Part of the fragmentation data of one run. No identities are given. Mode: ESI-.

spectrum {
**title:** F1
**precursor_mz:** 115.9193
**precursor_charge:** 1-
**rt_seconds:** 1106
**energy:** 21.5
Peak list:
70.470 : 2; 99.924 : 12; 115.919 : 100
}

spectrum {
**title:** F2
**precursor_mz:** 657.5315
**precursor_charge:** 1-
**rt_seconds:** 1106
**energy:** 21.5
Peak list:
66.882 : 77; 103.027 : 68; 276.342 : 74; 304.228 : 78; 363.872 : 76
397.326 : 100; 401.494 : 77
}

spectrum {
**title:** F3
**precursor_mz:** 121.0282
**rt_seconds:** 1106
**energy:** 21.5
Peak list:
72.967 : 2; 94.028 : 4; 121.028 : 100
}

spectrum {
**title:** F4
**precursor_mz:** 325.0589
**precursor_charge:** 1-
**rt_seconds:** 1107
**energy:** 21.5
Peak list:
159.118 : 2; 162.025 : 29; 163.032 : 14; 175.865 : 5; 247.827 : 2
268.807 : 3; 307.190 : 2; 325.059 : 100
}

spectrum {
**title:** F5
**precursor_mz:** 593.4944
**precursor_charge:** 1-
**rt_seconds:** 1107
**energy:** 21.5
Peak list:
62.031 : 1; 65.945 : 6; 72.999 : 2; 73.929 : 2; 117.883 : 2
215.152 : 2; 357.788 : 2; 419.035 : 2; 593.494 : 100
}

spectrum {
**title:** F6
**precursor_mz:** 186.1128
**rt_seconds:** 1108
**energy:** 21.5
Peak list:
125.096 : 70; 142.897 : 14; 158.892 : 23; 186.113 : 100
}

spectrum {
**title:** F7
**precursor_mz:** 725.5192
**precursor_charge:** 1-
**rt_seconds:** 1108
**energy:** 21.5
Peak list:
68.994 : 13; 112.984 : 100
}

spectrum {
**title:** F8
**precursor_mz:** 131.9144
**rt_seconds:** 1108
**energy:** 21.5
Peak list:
99.924 : 7; 100.932 : 6; 115.919 : 100
}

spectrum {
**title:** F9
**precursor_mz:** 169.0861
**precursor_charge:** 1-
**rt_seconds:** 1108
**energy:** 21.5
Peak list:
71.049 : 9; 97.064 : 7; 125.059 : 11; 125.096 : 100; 126.099 : 5
169.086 : 48
}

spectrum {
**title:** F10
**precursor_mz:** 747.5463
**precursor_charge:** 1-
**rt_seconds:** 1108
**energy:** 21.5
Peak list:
70.910 : 3; 70.914 : 2; 73.041 : 1; 83.058 : 1; 83.063 : 6
163.032 : 2; 229.274 : 1; 248.122 : 1; 283.265 : 5; 747.545 : 100
}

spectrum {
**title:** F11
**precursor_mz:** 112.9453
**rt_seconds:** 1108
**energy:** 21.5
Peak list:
68.994 : 100
}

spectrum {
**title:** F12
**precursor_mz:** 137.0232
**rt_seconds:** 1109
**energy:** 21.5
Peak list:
87.970 : 7; 93.033 : 82; 108.020 : 12; 137.023 : 100
}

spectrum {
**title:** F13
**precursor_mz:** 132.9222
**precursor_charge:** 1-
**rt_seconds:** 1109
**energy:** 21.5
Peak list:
100.932 : 8; 115.919 : 100; 132.922 : 21
}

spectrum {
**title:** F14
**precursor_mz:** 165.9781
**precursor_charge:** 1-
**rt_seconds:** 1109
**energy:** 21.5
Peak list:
57.974 : 1; 69.987 : 1; 69.992 : 2; 134.006 : 1; 165.978 : 100
}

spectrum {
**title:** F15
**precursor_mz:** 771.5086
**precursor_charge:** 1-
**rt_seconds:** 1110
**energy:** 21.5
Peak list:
69.070 : 39; 69.074 : 13; 100.932 : 17; 115.919 : 43; 158.974 : 100
160.891 : 6
}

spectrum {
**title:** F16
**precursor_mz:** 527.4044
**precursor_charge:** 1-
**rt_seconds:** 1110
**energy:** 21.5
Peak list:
52.987 : 2; 147.055 : 3; 158.976 : 2; 163.033 : 20; 184.150 : 2
499.412 : 8; 527.403 : 100
}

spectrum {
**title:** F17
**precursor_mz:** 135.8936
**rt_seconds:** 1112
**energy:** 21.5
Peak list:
66.169 : 3; 66.739 : 3; 69.689 : 40; 92.807 : 4; 93.033 : 8
135.893 : 100
}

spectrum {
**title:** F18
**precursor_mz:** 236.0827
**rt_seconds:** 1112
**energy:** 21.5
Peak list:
91.930 : 11; 103.919 : 23; 107.925 : 15; 174.009 : 27; 176.024 : 78
178.040 : 100; 203.940 : 16; 204.939 : 18; 218.016 : 11; 236.083 : 25
}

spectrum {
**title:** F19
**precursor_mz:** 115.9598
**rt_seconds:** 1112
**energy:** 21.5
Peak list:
99.924 : 100; 115.961 : 5
}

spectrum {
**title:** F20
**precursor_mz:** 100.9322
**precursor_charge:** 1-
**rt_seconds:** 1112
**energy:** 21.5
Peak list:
99.924 : 27; 100.925 : 26; 100.932 : 100; 100.966 : 1; 101.023 : 1
}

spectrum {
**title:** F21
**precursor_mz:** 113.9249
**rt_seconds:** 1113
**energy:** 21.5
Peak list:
68.994 : 61; 69.998 : 51; 70.892 : 6; 97.930 : 12; 113.925 : 100
}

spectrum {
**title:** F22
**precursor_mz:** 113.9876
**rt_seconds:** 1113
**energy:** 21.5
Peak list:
59.049 : 6; 68.994 : 100; 69.998 : 87; 97.930 : 19; 113.987 : 16
}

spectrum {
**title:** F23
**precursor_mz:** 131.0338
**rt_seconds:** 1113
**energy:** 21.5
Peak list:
59.012 : 5; 85.064 : 14; 87.044 : 37; 98.938 : 9; 99.924 : 21
113.925 : 100; 131.034 : 18
}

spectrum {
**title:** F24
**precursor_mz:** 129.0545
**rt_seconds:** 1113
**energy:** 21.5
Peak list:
69.045 : 17; 85.028 : 86; 99.925 : 100; 101.023 : 22; 115.919 : 19
129.055 : 36
}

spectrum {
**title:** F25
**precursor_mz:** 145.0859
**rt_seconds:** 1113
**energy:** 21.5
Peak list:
99.924 : 5; 100.932 : 73; 101.932 : 7; 115.919 : 100; 116.919 : 9
}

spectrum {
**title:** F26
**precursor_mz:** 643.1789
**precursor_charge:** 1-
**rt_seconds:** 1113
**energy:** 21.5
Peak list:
100.932 : 21; 115.919 : 55; 158.975 : 100; 163.032 : 5; 537.389 : 4
}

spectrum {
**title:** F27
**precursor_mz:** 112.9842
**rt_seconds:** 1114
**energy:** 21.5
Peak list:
68.994 : 100; 112.984 : 11
}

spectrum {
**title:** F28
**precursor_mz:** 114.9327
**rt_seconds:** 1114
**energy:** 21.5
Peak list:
68.994 : 21; 71.049 : 3; 97.930 : 10; 99.924 : 62; 114.933 : 100
}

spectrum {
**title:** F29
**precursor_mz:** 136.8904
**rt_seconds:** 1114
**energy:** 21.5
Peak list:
93.033 : 21; 109.895 : 2; 111.141 : 2; 113.110 : 2; 136.891 : 100
}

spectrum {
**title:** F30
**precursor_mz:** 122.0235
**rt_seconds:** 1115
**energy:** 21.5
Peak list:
70.677 : 27; 81.835 : 4; 94.028 : 38; 97.269 : 5; 122.023 : 100
}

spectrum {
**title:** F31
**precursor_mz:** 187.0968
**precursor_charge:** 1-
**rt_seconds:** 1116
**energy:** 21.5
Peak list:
59.012 : 2; 99.925 : 2; 125.096 : 44; 126.099 : 3; 142.897 : 9
143.898 : 11; 158.892 : 12; 159.893 : 16; 187.097 : 100
}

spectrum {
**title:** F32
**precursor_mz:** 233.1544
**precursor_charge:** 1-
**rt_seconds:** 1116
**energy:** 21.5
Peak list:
83.049 : 1; 93.981 : 1; 95.075 : 1; 97.064 : 1; 159.065 : 1
163.033 : 1; 188.941 : 1; 200.939 : 1; 201.941 : 1; 233.154 : 100
}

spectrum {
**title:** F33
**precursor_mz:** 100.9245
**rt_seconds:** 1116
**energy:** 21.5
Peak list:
57.033 : 2; 100.925 : 100
}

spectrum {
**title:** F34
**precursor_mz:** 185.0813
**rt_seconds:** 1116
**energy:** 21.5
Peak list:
85.041 : 5; 97.064 : 6; 123.080 : 11; 125.096 : 27; 140.899 : 70
141.054 : 5; 141.091 : 63; 156.894 : 100; 185.081 : 57
}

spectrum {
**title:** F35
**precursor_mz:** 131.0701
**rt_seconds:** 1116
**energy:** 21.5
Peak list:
59.012 : 5; 85.064 : 23; 87.044 : 47; 99.924 : 42; 113.925 : 100
131.070 : 38
}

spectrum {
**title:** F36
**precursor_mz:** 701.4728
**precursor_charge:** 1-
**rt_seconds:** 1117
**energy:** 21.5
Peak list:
77.944 : 5; 133.144 : 1; 138.870 : 1; 147.055 : 2; 163.033 : 11
673.478 : 3; 701.473 : 100
}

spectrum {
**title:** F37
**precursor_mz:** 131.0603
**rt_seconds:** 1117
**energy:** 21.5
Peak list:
85.065 : 13; 87.044 : 32; 93.972 : 4; 99.924 : 18; 113.925 : 58
131.060 : 100
}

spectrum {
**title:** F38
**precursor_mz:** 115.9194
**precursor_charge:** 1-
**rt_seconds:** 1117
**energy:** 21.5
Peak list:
99.924 : 12; 115.919 : 100
}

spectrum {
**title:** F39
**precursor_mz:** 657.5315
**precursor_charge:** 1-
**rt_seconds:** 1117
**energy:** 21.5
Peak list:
51.763 : 23; 65.671 : 20; 67.441 : 21; 70.413 : 47; 70.417 : 100
85.255 : 18; 88.788 : 19; 151.696 : 19
}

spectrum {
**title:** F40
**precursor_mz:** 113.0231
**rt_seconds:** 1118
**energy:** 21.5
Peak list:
68.994 : 100
}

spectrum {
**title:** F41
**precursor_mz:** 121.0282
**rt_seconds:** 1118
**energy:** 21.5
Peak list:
94.028 : 6; 107.922 : 2; 108.115 : 2; 121.028 : 100
}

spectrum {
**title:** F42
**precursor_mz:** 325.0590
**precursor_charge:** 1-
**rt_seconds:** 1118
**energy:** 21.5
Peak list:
162.025 : 34; 163.032 : 15; 325.059 : 100
}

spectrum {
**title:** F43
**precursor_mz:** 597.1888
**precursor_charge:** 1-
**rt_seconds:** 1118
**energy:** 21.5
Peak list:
100.932 : 19; 112.984 : 18; 115.919 : 44; 158.974 : 100
}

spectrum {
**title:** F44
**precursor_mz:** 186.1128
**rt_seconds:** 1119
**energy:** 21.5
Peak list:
115.919 : 3; 125.096 : 69; 141.903 : 3; 142.897 : 13; 158.892 : 21
186.113 : 100
}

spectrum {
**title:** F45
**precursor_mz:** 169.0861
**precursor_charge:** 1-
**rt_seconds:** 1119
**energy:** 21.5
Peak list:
71.049 : 9; 97.064 : 11; 125.060 : 9; 125.096 : 100; 126.099 : 4
169.086 : 44
}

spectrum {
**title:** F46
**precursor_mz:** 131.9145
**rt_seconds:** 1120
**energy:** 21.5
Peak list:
70.047 : 5; 99.924 : 7; 100.932 : 5; 115.919 : 100
}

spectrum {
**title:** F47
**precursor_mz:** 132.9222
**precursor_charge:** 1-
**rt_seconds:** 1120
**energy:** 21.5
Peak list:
100.932 : 7; 115.919 : 100; 116.920 : 4; 132.922 : 20
}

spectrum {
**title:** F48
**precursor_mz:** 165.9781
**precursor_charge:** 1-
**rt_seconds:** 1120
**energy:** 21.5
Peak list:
57.975 : 1; 134.006 : 1; 165.978 : 100
}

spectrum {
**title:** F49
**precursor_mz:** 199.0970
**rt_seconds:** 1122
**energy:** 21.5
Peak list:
96.925 : 31; 97.930 : 15; 110.942 : 30; 137.096 : 20; 152.915 : 13
155.070 : 16; 155.107 : 82; 156.894 : 44; 166.890 : 57; 199.097 : 100
}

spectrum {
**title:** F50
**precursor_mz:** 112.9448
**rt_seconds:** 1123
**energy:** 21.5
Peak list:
68.994 : 100
}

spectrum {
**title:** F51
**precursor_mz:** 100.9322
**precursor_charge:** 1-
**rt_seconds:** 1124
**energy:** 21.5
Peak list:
99.924 : 28; 100.899 : 1; 100.925 : 29; 100.932 : 100
}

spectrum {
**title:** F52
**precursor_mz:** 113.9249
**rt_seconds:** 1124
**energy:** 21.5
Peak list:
57.033 : 2; 68.994 : 53; 69.998 : 49; 70.891 : 6; 97.930 : 12
113.925 : 100
}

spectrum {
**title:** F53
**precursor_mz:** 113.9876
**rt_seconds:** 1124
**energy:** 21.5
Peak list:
68.994 : 100; 69.998 : 78; 97.930 : 18; 113.988 : 14
}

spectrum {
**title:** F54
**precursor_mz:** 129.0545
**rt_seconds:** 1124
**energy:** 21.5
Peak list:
85.028 : 100; 99.924 : 81; 101.023 : 43; 129.054 : 26
}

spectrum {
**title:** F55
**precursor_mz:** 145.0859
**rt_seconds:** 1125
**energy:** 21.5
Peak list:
83.049 : 5; 99.925 : 5; 100.932 : 56; 101.059 : 6; 101.933 : 6
115.919 : 100; 116.919 : 10; 116.927 : 5
}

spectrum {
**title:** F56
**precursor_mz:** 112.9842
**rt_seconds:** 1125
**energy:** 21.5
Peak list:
68.994 : 100; 112.984 : 10
}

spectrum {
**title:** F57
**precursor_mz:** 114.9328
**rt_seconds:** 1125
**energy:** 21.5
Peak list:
68.994 : 18; 97.930 : 11; 99.924 : 58; 114.933 : 100
}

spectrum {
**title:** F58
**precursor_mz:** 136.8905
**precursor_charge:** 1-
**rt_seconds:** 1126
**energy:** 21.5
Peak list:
68.965 : 27; 68.969 : 16; 93.033 : 19; 128.107 : 1; 136.891 : 100
}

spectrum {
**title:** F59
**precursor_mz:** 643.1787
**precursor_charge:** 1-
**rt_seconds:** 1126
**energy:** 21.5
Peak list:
100.932 : 19; 115.919 : 49; 158.974 : 100
}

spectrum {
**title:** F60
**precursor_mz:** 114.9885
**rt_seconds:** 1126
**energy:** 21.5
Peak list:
68.994 : 21; 97.930 : 13; 99.924 : 100
}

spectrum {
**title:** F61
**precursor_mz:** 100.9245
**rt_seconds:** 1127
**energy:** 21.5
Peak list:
99.924 : 32; 100.902 : 1; 100.925 : 32; 100.932 : 100; 100.966 : 1
}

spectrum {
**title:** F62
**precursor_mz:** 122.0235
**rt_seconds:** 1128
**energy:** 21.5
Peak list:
59.916 : 3; 81.956 : 3; 85.904 : 4; 94.028 : 28; 122.023 : 100
}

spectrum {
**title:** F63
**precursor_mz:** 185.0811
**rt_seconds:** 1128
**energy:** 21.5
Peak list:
97.064 : 5; 123.080 : 8; 125.096 : 18; 138.890 : 5; 140.899 : 60
141.055 : 8; 141.091 : 58; 156.894 : 100; 167.070 : 5; 185.081 : 36
}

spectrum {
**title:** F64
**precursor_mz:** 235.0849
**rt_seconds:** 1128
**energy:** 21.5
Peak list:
64.025 : 19; 89.924 : 31; 90.932 : 55; 102.932 : 34; 112.984 : 22
128.984 : 38; 145.016 : 100; 146.958 : 65; 173.011 : 22; 202.939 : 52
}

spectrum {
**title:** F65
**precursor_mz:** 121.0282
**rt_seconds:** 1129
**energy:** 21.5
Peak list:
94.028 : 8; 121.028 : 100
}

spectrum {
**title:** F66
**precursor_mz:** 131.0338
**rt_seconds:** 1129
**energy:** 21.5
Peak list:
85.065 : 18; 87.044 : 37; 98.938 : 9; 99.924 : 29; 113.925 : 100
131.034 : 21
}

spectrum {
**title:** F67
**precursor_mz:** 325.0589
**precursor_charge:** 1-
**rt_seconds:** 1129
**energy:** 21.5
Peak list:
50.969 : 2; 91.021 : 2; 162.025 : 29; 163.033 : 15; 175.865 : 4
191.796 : 2; 325.059 : 100
}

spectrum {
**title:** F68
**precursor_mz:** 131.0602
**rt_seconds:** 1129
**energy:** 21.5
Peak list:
51.081 : 3; 80.084 : 2; 85.065 : 7; 87.044 : 23; 98.938 : 4
99.924 : 19; 113.023 : 3; 113.925 : 61; 131.060 : 100
}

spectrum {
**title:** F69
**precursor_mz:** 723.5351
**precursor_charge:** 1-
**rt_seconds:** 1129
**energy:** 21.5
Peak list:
100.932 : 17; 115.919 : 40; 158.974 : 100
}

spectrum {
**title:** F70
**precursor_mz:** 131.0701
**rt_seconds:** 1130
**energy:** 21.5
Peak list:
59.012 : 7; 85.065 : 17; 87.044 : 40; 99.924 : 38; 113.925 : 100
131.070 : 27
}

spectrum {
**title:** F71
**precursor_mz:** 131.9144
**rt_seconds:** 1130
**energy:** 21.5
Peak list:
99.924 : 6; 100.932 : 6; 115.919 : 100
}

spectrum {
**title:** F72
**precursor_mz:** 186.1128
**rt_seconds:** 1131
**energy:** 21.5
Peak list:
125.096 : 58; 142.897 : 10; 158.892 : 18; 186.113 : 100
}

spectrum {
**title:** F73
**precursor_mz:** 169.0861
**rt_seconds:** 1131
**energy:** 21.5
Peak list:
71.049 : 7; 83.049 : 4; 97.064 : 8; 123.080 : 4; 125.059 : 12
125.096 : 100; 169.086 : 44
}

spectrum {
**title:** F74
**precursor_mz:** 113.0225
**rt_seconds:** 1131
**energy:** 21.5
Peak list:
68.994 : 100
}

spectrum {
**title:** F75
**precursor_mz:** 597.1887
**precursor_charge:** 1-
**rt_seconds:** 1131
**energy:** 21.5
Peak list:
68.994 : 5; 100.932 : 16; 112.984 : 15; 115.919 : 47; 158.974 : 100
228.857 : 5; 360.944 : 5; 440.482 : 5; 549.684 : 5; 592.565 : 5
}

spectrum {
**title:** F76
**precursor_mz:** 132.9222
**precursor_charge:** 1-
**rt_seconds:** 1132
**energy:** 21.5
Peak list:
100.932 : 8; 115.919 : 100; 132.922 : 19
}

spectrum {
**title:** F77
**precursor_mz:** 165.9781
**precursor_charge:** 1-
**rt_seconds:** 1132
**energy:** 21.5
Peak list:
57.974 : 1; 69.989 : 2; 134.006 : 1; 165.978 : 100
}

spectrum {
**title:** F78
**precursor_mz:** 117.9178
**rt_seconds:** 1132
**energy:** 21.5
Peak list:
99.924 : 100; 100.924 : 17; 117.918 : 33
}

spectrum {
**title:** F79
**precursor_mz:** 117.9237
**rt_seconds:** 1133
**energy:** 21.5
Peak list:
99.924 : 62; 100.924 : 9; 101.923 : 3; 117.927 : 100
}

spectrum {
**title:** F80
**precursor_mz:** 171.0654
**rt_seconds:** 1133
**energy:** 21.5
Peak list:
109.064 : 9; 111.080 : 12; 127.075 : 100; 127.112 : 13; 155.827 : 6
171.066 : 37
}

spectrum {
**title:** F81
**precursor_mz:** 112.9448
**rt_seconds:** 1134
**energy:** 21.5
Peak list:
68.994 : 100
}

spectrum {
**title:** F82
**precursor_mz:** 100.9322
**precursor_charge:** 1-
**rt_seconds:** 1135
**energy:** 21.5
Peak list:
99.924 : 26; 100.900 : 1; 100.925 : 25; 100.932 : 100
}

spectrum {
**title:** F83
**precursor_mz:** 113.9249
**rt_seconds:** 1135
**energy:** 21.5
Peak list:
59.049 : 2; 68.994 : 47; 69.998 : 46; 70.889 : 5; 97.930 : 13
113.925 : 100
}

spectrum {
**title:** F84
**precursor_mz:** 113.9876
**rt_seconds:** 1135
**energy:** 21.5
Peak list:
68.994 : 100; 69.998 : 97; 97.930 : 26; 113.988 : 21
}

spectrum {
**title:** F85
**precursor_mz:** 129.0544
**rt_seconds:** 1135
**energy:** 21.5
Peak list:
74.942 : 19; 84.937 : 23; 84.984 : 20; 85.028 : 100; 99.924 : 77
101.023 : 31; 129.054 : 41
}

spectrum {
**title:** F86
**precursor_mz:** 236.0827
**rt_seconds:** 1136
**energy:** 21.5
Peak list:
91.930 : 20; 103.919 : 26; 112.984 : 9; 174.009 : 29; 176.025 : 81
178.040 : 100; 203.941 : 16; 204.939 : 23; 236.085 : 13
}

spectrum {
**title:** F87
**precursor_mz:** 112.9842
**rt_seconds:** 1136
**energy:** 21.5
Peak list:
68.994 : 100; 112.984 : 9
}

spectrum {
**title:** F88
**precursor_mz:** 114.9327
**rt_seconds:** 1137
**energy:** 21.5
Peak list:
68.994 : 13; 97.930 : 10; 99.924 : 66; 114.933 : 100
}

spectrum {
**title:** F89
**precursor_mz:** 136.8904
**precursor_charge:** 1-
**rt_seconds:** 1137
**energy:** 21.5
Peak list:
93.033 : 13; 108.020 : 1; 108.897 : 1; 112.116 : 1; 136.890 : 100
}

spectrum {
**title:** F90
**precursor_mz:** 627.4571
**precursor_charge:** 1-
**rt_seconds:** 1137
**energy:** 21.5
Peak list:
147.055 : 4; 162.025 : 5; 163.032 : 46; 245.075 : 24; 273.070 : 2
599.461 : 10; 609.444 : 7; 627.456 : 100
}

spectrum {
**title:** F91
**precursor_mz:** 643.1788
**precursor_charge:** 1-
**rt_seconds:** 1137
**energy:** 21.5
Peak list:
100.932 : 21; 115.919 : 54; 158.974 : 100; 512.872 : 4
}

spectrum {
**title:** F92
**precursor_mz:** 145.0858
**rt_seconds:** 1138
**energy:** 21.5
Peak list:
83.049 : 4; 100.932 : 69; 101.932 : 7; 115.919 : 100; 116.919 : 9
116.927 : 4
}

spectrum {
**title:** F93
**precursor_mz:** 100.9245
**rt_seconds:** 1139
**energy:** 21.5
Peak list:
83.929 : 2; 100.925 : 100
}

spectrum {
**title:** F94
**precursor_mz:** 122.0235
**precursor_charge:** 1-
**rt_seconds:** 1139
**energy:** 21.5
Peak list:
69.880 : 4; 94.028 : 38; 112.037 : 4; 122.024 : 100
}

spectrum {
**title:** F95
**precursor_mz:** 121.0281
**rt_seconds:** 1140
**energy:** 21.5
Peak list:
79.093 : 2; 94.028 : 7; 121.028 : 100
}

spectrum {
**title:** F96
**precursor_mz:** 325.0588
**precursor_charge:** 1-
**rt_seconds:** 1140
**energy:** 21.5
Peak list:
162.025 : 31; 163.032 : 16; 175.865 : 3; 213.137 : 2; 325.059 : 100
}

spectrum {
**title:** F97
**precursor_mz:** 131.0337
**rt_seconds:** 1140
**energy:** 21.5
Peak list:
85.064 : 16; 87.044 : 43; 95.951 : 4; 98.937 : 5; 99.924 : 34
113.925 : 100; 131.034 : 30
}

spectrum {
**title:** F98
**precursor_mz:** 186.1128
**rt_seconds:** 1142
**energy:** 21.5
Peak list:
125.096 : 66; 142.897 : 13; 158.892 : 22; 186.113 : 100
}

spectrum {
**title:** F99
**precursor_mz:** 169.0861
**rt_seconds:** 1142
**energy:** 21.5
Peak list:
55.017 : 4; 71.049 : 10; 97.065 : 4; 125.060 : 11; 125.096 : 100
126.100 : 4; 141.091 : 5; 169.086 : 44
}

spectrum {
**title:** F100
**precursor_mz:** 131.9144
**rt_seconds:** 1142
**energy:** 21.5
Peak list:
99.924 : 7; 100.932 : 6; 115.919 : 100
}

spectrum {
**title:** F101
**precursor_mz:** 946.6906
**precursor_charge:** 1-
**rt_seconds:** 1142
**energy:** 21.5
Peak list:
80.949 : 5; 269.249 : 13; 279.233 : 42; 466.292 : 4; 728.524 : 100
}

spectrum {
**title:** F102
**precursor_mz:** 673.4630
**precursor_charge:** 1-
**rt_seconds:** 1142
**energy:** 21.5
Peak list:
163.033 : 10; 245.075 : 12; 328.161 : 10; 340.835 : 9; 589.210 : 12
605.260 : 10; 627.456 : 100
}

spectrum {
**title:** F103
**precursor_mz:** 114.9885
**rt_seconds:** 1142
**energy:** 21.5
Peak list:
68.994 : 20; 97.930 : 14; 99.924 : 100
}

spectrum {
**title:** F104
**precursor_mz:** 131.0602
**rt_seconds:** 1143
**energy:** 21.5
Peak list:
69.033 : 3; 80.981 : 3; 85.064 : 10; 87.044 : 23; 97.888 : 3
98.937 : 4; 99.924 : 22; 113.925 : 57; 131.060 : 100
}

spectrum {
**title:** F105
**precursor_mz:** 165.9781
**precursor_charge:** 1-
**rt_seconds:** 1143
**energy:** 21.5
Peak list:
57.975 : 1; 134.006 : 1; 165.978 : 100
}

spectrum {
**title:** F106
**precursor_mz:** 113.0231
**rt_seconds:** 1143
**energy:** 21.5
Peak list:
68.994 : 100
}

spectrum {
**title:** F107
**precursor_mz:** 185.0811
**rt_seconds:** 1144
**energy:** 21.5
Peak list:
56.937 : 4; 116.927 : 5; 123.080 : 9; 125.096 : 28; 137.162 : 5
140.899 : 71; 141.091 : 75; 141.126 : 4; 156.894 : 100; 185.081 : 56
}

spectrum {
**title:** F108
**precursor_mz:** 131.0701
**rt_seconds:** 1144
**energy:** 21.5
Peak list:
71.065 : 19; 77.886 : 6; 85.064 : 17; 87.044 : 44; 98.938 : 6
99.924 : 54; 113.925 : 100; 131.070 : 34
}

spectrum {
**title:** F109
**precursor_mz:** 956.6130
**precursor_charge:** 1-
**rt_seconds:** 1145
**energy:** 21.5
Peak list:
100.932 : 18; 115.919 : 43; 158.974 : 100
}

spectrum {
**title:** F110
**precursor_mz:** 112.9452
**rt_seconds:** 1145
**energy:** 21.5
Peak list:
68.994 : 100
}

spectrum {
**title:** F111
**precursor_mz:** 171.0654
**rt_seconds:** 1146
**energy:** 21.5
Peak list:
60.965 : 7; 109.065 : 13; 111.080 : 9; 127.075 : 100; 133.046 : 9
171.066 : 54
}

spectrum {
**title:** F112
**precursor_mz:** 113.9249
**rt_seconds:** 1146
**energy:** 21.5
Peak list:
68.994 : 48; 69.998 : 44; 70.888 : 2; 70.893 : 3; 97.930 : 12
113.925 : 100
}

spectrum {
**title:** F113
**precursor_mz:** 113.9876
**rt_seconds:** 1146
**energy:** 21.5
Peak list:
68.994 : 100; 69.998 : 88; 97.930 : 27; 113.988 : 18
}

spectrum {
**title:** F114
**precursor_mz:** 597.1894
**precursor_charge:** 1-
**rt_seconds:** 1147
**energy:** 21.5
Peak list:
100.932 : 15; 106.105 : 4; 112.984 : 15; 115.919 : 44; 158.975 : 100
430.809 : 4
}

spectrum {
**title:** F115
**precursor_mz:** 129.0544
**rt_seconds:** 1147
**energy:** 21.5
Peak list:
84.937 : 30; 85.028 : 100; 97.930 : 24; 99.924 : 99; 101.023 : 44
115.963 : 19; 122.929 : 25; 129.054 : 45
}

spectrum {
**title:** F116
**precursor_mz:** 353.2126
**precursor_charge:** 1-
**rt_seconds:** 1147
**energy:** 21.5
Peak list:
55.038 : 2; 73.041 : 2; 301.320 : 2; 322.013 : 2; 353.212 : 100
}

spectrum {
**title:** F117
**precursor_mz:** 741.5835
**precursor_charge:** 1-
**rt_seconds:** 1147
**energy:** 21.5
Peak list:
68.994 : 6; 112.984 : 44; 182.024 : 2; 216.110 : 2; 266.109 : 2
383.142 : 2; 741.585 : 100
}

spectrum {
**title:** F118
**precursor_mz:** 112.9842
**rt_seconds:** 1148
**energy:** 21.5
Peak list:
68.994 : 100; 112.984 : 9
}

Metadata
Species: Solanum lycopersicum
Mass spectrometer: Thermo Q Exactive Plus Orbitrap
This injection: strain: Moneymaker; method: C30 reversed phase, negative mode; treatment: control (no waterlogging); extract: isopropanol/chloroform/methanol lipid extraction; material: roots
Project: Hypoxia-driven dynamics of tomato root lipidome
